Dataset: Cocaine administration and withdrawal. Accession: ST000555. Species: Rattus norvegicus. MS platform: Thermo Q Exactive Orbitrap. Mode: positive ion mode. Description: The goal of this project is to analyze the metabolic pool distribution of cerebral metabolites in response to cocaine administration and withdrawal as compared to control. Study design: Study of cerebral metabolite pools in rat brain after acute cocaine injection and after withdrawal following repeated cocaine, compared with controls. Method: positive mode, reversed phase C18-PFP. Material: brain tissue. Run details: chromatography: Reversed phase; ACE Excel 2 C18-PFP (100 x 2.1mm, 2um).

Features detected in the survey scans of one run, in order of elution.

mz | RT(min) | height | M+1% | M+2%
423.2 | 5.23 | 5.7e4 | - | -
365.2 | 5.23 | 3.6e4 | - | -
101.2 | 5.24 | 1.2e5 | - | -
314.2 | 5.24 | 1.1e5 | 34 | -
319.3 | 5.24 | 5.4e4 | - | -
255.2 | 5.24 | 5.1e4 | - | -
732.3 | 5.24 | 3.8e4 | 38 | -
301.2 | 5.25 | 1.2e5 | - | -
268.2 | 5.25 | 6.9e4 | - | -
328.9 | 5.25 | 6.4e4 | - | -
267.2 | 5.25 | 5.2e4 | - | -
907.8 | 5.25 | 4.0e4 | - | -
554.2 | 5.25 | 3.9e4 | - | -
905.4 | 5.25 | 3.3e4 | - | -
737.6 | 5.25 | 3.3e4 | - | -
335.2 | 5.26 | 1.4e5 | 29 | -
289.1 | 5.26 | 1.2e5 | - | -
420.1 | 5.26 | 6.9e4 | - | -
149.1 | 5.26 | 6.6e4 | - | -
461.2 | 5.26 | 6.3e4 | - | -
445.4 | 5.26 | 5.6e4 | - | -
392.2 | 5.26 | 5.5e4 | - | -
463.3 | 5.26 | 4.9e4 | - | -
144.6 | 5.26 | 4.7e4 | - | -
429.3 | 5.26 | 4.5e4 | - | -
422.2 | 5.26 | 4.2e4 | - | -
476.2 | 5.26 | 3.9e4 | 48 | -
607.3 | 5.26 | 3.2e4 | - | -
105.0 | 5.27 | 6.0e4 | - | -
646.5 | 5.27 | 6.0e4 | 58 | -
425.2 | 5.27 | 4.4e4 | - | -
784.0 | 5.27 | 4.0e4 | - | -
421.3 | 5.27 | 3.5e4 | - | -
612.8 | 5.27 | 3.3e4 | - | -
446.3 | 5.27 | 3.2e4 | - | -
406.2 | 5.27 | 3.1e4 | - | -
272.1 | 5.27 | 9.7e4 | - | -
271.3 | 5.27 | 5.8e4 | - | -
714.1 | 5.27 | 3.1e4 | 40 | -
339.3 | 5.28 | 1.3e5 | - | -
280.2 | 5.28 | 7.7e4 | - | -
299.3 | 5.28 | 5.4e4 | - | -
333.4 | 5.28 | 3.9e4 | - | -
329.4 | 5.29 | 5.5e4 | - | -
538.2 | 5.29 | 3.9e4 | - | -
382.2 | 5.29 | 3.5e4 | - | -
514.0 | 5.29 | 3.3e4 | - | -
399.2 | 5.29 | 5.8e4 | 36 | -
603.4 | 5.29 | 3.4e4 | - | -
340.2 | 5.31 | 5.9e4 | - | -
274.2 | 5.31 | 4.3e4 | - | -
635.6 | 5.31 | 3.5e4 | - | -
640.6 | 5.31 | 3.4e4 | - | -
341.3 | 5.31 | 3.3e4 | - | -
345.3 | 5.31 | 4.5e4 | - | -
522.7 | 5.31 | 4.1e4 | 55 | -
619.6 | 5.31 | 3.2e4 | - | -
264.2 | 5.32 | 3.6e4 | - | -
308.2 | 5.33 | 3.9e4 | - | -
273.2 | 5.34 | 5.7e4 | - | -
893.4 | 5.34 | 5.1e4 | - | -
371.2 | 5.34 | 4.2e4 | - | -
257.0 | 5.34 | 6.6e4 | - | -
718.3 | 5.34 | 6.0e4 | 69 | -
906.0 | 5.34 | 4.6e4 | - | -
207.2 | 5.34 | 4.2e4 | - | -
484.4 | 5.34 | 3.8e4 | - | -
471.4 | 5.34 | 3.7e4 | - | -
905.1 | 5.34 | 3.2e4 | - | -
252.2 | 5.35 | 9.9e4 | - | -
293.2 | 5.35 | 3.8e4 | - | -
357.2 | 5.35 | 3.4e4 | - | -
748.5 | 5.35 | 3.2e4 | - | -
550.8 | 5.36 | 1.4e5 | 49 | 14
662.3 | 5.36 | 5.8e4 | - | -
309.3 | 5.36 | 4.8e4 | - | -
609.4 | 5.36 | 4.7e4 | - | -
616.5 | 5.36 | 4.7e4 | - | -
572.4 | 5.36 | 4.3e4 | - | -
663.3 | 5.36 | 4.2e4 | - | -
660.4 | 5.36 | 3.7e4 | - | -
286.3 | 5.36 | 3.7e4 | - | -
396.3 | 5.36 | 3.4e4 | - | -
573.3 | 5.36 | 3.3e4 | - | -
274.9 | 5.36 | 3.3e4 | - | -
661.4 | 5.36 | 3.2e4 | - | -
500.3 | 5.36 | 3.2e4 | - | -
312.3 | 5.36 | 6.9e4 | - | -
295.2 | 5.36 | 5.5e4 | - | -
620.6 | 5.36 | 4.7e4 | 63 | -
303.3 | 5.36 | 3.5e4 | - | -
613.5 | 5.36 | 3.3e4 | - | -
444.2 | 5.37 | 5.7e4 | - | -
356.2 | 5.37 | 4.2e4 | - | -
400.2 | 5.37 | 4.0e4 | - | -
488.3 | 5.37 | 3.9e4 | - | -
576.3 | 5.37 | 3.5e4 | - | -
634.8 | 5.37 | 3.3e4 | - | -
637.4 | 5.38 | 7.4e4 | - | -
638.3 | 5.38 | 6.9e4 | - | -
